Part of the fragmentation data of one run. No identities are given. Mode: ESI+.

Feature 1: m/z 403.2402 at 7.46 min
strong (>30%): 174.0922 188.1078 202.1230 228.1388 373.1891 388.2153 403.2365
medium (5-30%): 173.0869 189.1086 213.1123 216.1371 311.2947 347.1823 374.1932

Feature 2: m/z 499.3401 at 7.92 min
strong (>30%): 499.3379
medium (5-30%): 123.0428 140.0700 497.3116
weak (<5%): 441.2202

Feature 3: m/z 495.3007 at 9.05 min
strong (>30%): 495.2991
medium (5-30%): 90.9774 184.8893 242.8523
weak (<5%): 252.8795 493.2309 493.3203

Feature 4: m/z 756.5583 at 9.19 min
strong (>30%): 756.5596
weak (<5%): 184.0762 216.9237 226.9509 482.7539

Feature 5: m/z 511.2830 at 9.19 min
strong (>30%): 142.9387
medium (5-30%): 123.0432 128.9555 144.9369 160.9519 184.8912 256.2651 283.2620 284.2727 509.2594 509.3124

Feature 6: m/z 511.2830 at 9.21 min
strong (>30%): 142.9388
medium (5-30%): 128.9542 184.8901 256.2651 283.2636 284.8188
weak (<5%): 346.7895 509.2591

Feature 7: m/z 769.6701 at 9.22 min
strong (>30%): 769.6738
medium (5-30%): 164.9224 164.9863 179.0029 179.9978 180.9801 194.9978 197.0103 198.9920 213.0085 226.9491 229.0028 362.9200 435.2859

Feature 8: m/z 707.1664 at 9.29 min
strong (>30%): 707.1694
weak (<5%): 158.9651 184.8893 200.9559 216.9223 336.9281 346.7909 401.2936 682.5411 705.4753 705.6264

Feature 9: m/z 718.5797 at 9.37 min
strong (>30%): 538.5183 539.5236 556.5303
medium (5-30%): 184.0726 184.8891 254.2479 266.2842 284.2956 302.3057 520.5078 521.5176 557.5354 558.5318 715.5331

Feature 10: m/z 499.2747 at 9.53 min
strong (>30%): 499.2758
medium (5-30%): 90.9777 158.9633 184.8899 226.9517 497.3879
weak (<5%): 182.8969 252.8769

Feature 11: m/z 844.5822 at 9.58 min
strong (>30%): 844.5816
medium (5-30%): 200.9543 226.9504 404.9176 587.5523

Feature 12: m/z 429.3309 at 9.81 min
strong (>30%): 90.9775 429.3311
medium (5-30%): 158.9651 226.9535 427.2971
weak (<5%): 107.9667 123.0430 128.9565 159.9702 184.8904

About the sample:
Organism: Mus musculus
Instrument: maXis
Extract: 50% methanol
Health: healthy
Time: day 10
Method: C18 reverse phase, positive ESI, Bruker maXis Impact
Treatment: Salmonella infection
Sex: female
Material: feces
Dataset: SEED - Mouse Fecal Samples
